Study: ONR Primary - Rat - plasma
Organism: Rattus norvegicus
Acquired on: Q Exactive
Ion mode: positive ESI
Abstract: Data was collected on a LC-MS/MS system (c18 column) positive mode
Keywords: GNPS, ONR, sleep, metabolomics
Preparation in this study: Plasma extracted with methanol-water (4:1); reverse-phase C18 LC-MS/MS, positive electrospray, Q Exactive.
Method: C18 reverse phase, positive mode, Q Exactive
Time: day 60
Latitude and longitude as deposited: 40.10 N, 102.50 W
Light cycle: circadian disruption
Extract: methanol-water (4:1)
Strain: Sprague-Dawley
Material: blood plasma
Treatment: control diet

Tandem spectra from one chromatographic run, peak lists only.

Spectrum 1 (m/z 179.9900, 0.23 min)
60.0812 (7), 78.9557 (4), 84.9597 (6), 96.9950 (10), 135.0530 (8), 137.0686 (100), 138.0720 (4), 138.9676 (4), 140.0681 (12), 162.0637 (75), 163.0481 (9)

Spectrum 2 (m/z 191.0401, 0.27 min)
62.9821 (5), 173.0298 (23), 174.0131 (1), 191.0403 (100)

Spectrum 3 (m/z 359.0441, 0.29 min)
62.9821 (8), 80.9480 (3), 132.0031 (9), 134.0187 (4), 135.0029 (2), 138.0525 (5), 146.0187 (4), 160.0344 (3), 189.0610 (2), 191.0402 (4), 199.9904 (17), 204.0243 (12), 226.0064 (4), 243.0330 (2), 255.0323 (8), 257.0485 (7), 269.0481 (52), 270.0512 (3), 271.0636 (2), 283.0276 (2), 287.0584 (16), 301.0378 (13), 313.0374 (2), 315.0531 (4), 341.0333 (2), 359.0436 (100)

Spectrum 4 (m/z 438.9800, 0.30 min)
62.9821 (3), 80.9479 (10), 96.9217 (6), 135.0027 (7), 199.9909 (5), 381.0221 (14), 403.0077 (100), 404.0116 (5)

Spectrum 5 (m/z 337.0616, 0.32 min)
62.9821 (4), 70.0653 (1), 72.0810 (2), 132.0031 (17), 134.0187 (1), 138.0524 (7), 146.0187 (6), 160.0345 (3), 164.0293 (4), 174.0134 (1), 175.0453 (9), 178.0087 (5), 182.0421 (1), 189.0614 (2), 203.0400 (1), 203.0766 (14), 204.0242 (28), 217.0559 (7), 221.0519 (2), 221.0870 (5), 233.0508 (6), 235.0667 (2), 247.0664 (7), 261.0455 (3), 265.0642 (2), 279.0559 (17), 293.0709 (1), 337.0614 (100)

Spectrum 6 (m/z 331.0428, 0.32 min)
56.9652 (47), 72.9599 (7), 80.9478 (6), 125.1074 (11), 128.0019 (6), 142.0175 (9), 144.0330 (6), 160.0280 (6), 164.0227 (14), 172.0278 (6), 181.0647 (7), 182.0338 (6), 197.0594 (6), 199.0751 (25), 200.0231 (7), 201.0543 (10), 210.9883 (6), 211.1052 (8), 217.0858 (11), 225.0546 (63), 231.0654 (8), 243.0650 (72), 261.0754 (17), 269.0441 (39), 287.0544 (100), 288.0576 (6), 305.0651 (32), 331.0467 (50)

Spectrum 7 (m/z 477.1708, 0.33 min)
134.0324 (100), 250.0797 (70), 251.0826 (3), 287.0558 (6), 331.0446 (17), 353.0273 (4)

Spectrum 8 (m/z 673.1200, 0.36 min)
101.0035 (4), 105.0626 (3), 199.9902 (7), 203.0770 (6), 204.0245 (8), 315.0794 (79), 316.0804 (5), 337.0621 (100), 381.0253 (43), 455.1432 (4), 455.8811 (5), 554.5376 (5), 654.7361 (4)

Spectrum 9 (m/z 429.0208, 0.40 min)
56.9652 (7), 164.0231 (4), 199.0753 (9), 225.0547 (24), 231.0652 (4), 243.0652 (31), 261.0747 (7), 269.0441 (16), 287.0548 (58), 288.0565 (4), 305.0647 (24), 331.0446 (100), 332.0478 (7), 349.0552 (5)

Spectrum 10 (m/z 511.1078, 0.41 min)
74.0421 (4), 78.0373 (4), 90.0043 (4), 96.0233 (4), 175.8573 (5), 179.1234 (5), 225.0544 (18), 243.0652 (28), 251.0309 (5), 261.0751 (5), 269.0413 (8), 287.0546 (48), 305.0656 (9), 331.0444 (100), 332.0483 (5)

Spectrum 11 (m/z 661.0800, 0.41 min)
58.0656 (17), 72.0809 (4), 137.0977 (4), 315.0797 (100), 316.0799 (25), 368.9991 (9), 529.4885 (5), 661.0833 (8)

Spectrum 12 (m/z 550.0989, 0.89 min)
112.0994 (6), 146.0600 (18), 159.0921 (3), 188.0705 (100), 189.0736 (4), 205.0972 (32), 302.0198 (7), 346.0098 (6)

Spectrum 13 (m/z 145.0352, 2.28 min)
84.9598 (12), 97.0075 (10), 102.9701 (4), 121.9660 (5), 122.0192 (100)

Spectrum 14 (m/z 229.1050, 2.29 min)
103.9370 (5), 108.8862 (6), 185.8679 (6), 211.1265 (12), 229.1046 (100)

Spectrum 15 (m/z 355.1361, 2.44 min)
63.0867 (5), 86.9045 (4), 190.1228 (17), 208.1328 (7), 355.1361 (100)

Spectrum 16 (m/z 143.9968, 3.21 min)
78.9971 (3), 84.9598 (90), 97.0076 (25), 102.9479 (6), 102.9703 (22), 120.0236 (61), 120.9806 (13), 121.9662 (15), 122.0192 (100)

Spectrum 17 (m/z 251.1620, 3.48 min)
156.9953 (7), 187.9058 (5), 190.0490 (5), 229.0762 (7), 251.1615 (100)

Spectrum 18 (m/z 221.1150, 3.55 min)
89.9517 (4), 92.9092 (4), 112.8934 (5), 119.0490 (6), 156.9691 (20), 178.1218 (7), 221.1148 (100)

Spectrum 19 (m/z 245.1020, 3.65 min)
137.0960 (11), 165.0908 (100), 173.0577 (26), 230.0794 (11), 245.1028 (42)

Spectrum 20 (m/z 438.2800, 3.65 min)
58.0207 (5), 61.0776 (5), 112.1057 (5), 274.2165 (29), 415.0764 (11), 438.2851 (100)

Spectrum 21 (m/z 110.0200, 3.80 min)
67.0546 (7), 72.9374 (4), 77.9989 (5), 81.0700 (3), 87.0041 (100), 90.9477 (4), 96.0093 (18)

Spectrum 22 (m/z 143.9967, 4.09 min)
60.9581 (6), 78.9973 (5), 79.0181 (9), 84.9598 (80), 88.0232 (11), 97.0075 (20), 102.9702 (20), 120.0236 (51), 120.9647 (6), 120.9808 (8), 121.9660 (30), 122.0192 (100)

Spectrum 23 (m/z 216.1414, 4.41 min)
92.0526 (17), 92.9004 (7), 133.9271 (28), 151.9375 (100), 176.1466 (8), 216.1417 (87)

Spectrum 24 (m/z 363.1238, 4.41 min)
79.0207 (5), 152.9288 (5), 237.1759 (5), 283.1296 (19), 310.8206 (7), 317.3885 (5), 332.2220 (6), 363.1236 (100)

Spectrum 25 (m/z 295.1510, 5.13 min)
55.9883 (2), 57.0703 (3), 60.9759 (2), 67.0546 (3), 98.9261 (3), 181.8222 (3), 187.0409 (3), 243.8966 (3), 251.7678 (3), 295.1515 (100)

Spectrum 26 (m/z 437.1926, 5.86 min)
56.0087 (6), 67.0149 (5), 73.9610 (6), 177.8466 (7), 251.9483 (11), 259.9175 (35), 263.9489 (27), 331.9388 (10), 349.9496 (24), 437.1934 (100)

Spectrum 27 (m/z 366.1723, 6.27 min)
144.9124 (5), 243.7525 (5), 320.3269 (5), 323.1301 (18), 325.1462 (44), 343.1567 (100), 344.1600 (7)

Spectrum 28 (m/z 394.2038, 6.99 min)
94.9776 (3), 257.9225 (6), 261.9533 (3), 351.1620 (12), 353.1772 (62), 354.1815 (5), 371.1879 (100), 372.1925 (7)

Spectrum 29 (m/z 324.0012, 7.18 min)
107.0582 (11), 114.0664 (6), 118.0930 (5), 158.9584 (6), 167.9718 (6), 181.9510 (6), 190.0717 (5), 193.1226 (32), 196.9379 (8), 196.9984 (9), 198.9543 (10), 212.9701 (17), 238.0017 (9), 239.0089 (20), 264.9880 (100), 281.9888 (6), 324.0016 (31)

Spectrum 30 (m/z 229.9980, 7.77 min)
72.9374 (17), 90.9476 (8), 113.9638 (12), 116.9632 (5), 132.0860 (4), 134.9731 (6), 145.0411 (4), 148.0870 (5), 164.9846 (100), 165.9868 (4), 188.0004 (40), 211.1249 (5)

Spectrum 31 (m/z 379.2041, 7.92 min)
66.0733 (3), 72.9375 (4), 79.9796 (4), 191.0024 (7), 293.1198 (8), 295.1351 (31), 297.1516 (15), 313.1468 (25), 315.1614 (100), 333.1733 (65), 334.1710 (5), 337.1744 (8), 362.3115 (5)

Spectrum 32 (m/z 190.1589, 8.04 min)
149.0231 (41), 160.9639 (4), 167.9507 (18), 167.9956 (7), 190.1589 (100)

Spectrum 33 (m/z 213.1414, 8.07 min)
90.9032 (13), 131.9297 (42), 145.0427 (3), 149.9404 (100), 167.9508 (6), 172.9564 (6), 213.1419 (9)

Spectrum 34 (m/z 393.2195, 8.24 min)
72.9374 (5), 90.9479 (3), 307.1349 (20), 309.1509 (28), 311.1657 (17), 325.1448 (5), 327.1615 (21), 329.1770 (100), 330.1807 (9), 347.1881 (47), 348.1923 (4), 352.1942 (4)

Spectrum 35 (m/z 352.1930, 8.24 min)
72.9375 (6), 90.9478 (7), 128.9628 (3), 243.0694 (3), 307.1351 (42), 309.1506 (46), 310.1530 (6), 311.1646 (18), 325.1455 (6), 327.1619 (28), 329.1775 (100), 330.1800 (11), 347.1880 (46), 348.1909 (6)

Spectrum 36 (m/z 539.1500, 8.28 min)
75.0678 (5), 78.9169 (4), 226.8930 (6), 237.7646 (5), 244.7384 (6), 287.7042 (5), 309.1520 (9), 327.1614 (10), 329.1776 (12), 336.7878 (6), 347.1885 (7), 419.1170 (24), 457.0975 (13), 475.1075 (100), 493.1159 (25), 498.9579 (7), 520.0093 (6)

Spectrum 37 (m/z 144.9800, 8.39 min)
62.9294 (20), 103.9554 (11), 121.9660 (100)

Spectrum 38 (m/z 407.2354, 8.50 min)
63.8907 (5), 86.1221 (6), 91.9099 (10), 110.9861 (5), 160.8925 (5), 160.9061 (5), 166.9423 (5), 189.0688 (6), 289.2841 (6), 321.1511 (21), 322.7825 (6), 323.1661 (40), 325.1840 (13), 336.7118 (6), 343.1930 (100), 361.2040 (34)

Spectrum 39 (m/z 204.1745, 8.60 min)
72.9373 (9), 113.9636 (100), 131.9742 (52), 154.9901 (9), 204.1746 (37)

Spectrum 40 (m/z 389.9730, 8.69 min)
59.0423 (4), 74.8903 (4), 130.9951 (5), 132.0032 (75), 146.0185 (35), 149.8983 (9), 168.1749 (4), 204.9411 (24), 218.9564 (9), 222.9510 (4), 253.0240 (8), 264.9633 (5), 273.9611 (42), 279.0042 (42), 283.8256 (6), 291.9724 (100), 301.9923 (53), 304.9798 (18), 321.9824 (32), 345.9828 (55), 360.1367 (5), 389.9730 (40)

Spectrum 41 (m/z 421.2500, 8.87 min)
127.8993 (5), 145.9483 (6), 204.1644 (5), 335.1664 (22), 337.1822 (26), 339.1987 (21), 355.1948 (13), 357.2089 (100), 375.2184 (32)

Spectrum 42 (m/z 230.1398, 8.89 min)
85.9747 (6), 148.0865 (9), 211.1259 (15), 230.1395 (100)

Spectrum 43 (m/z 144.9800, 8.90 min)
62.9294 (20), 103.9555 (12), 121.9660 (100)

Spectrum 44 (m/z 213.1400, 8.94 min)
88.0756 (3), 90.9034 (10), 129.0476 (5), 131.9298 (35), 145.0427 (9), 148.9437 (4), 149.9404 (100), 167.9513 (7), 172.9566 (7), 195.1309 (4), 213.1413 (27)

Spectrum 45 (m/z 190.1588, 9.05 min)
79.0701 (2), 149.0230 (21), 185.1867 (2), 190.1589 (100)

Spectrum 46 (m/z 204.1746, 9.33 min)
72.9373 (5), 90.9476 (3), 113.9637 (100), 131.9741 (50), 154.9900 (4), 204.1743 (34)

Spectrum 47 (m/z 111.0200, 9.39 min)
69.0449 (70), 70.0651 (69), 83.0606 (100), 87.0040 (72)

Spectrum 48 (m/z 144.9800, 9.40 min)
62.9295 (19), 103.9555 (10), 121.9661 (100), 144.9821 (3)

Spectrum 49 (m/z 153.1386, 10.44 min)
88.0044 (8), 89.0019 (5), 101.0116 (4), 142.1055 (4), 153.1387 (100)

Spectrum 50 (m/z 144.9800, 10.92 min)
62.9294 (19), 103.9555 (12), 121.9661 (100), 144.9820 (3)

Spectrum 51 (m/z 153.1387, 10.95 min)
85.0138 (3), 88.0041 (5), 89.0019 (14), 98.0073 (6), 101.0108 (4), 111.0202 (4), 153.1387 (100)
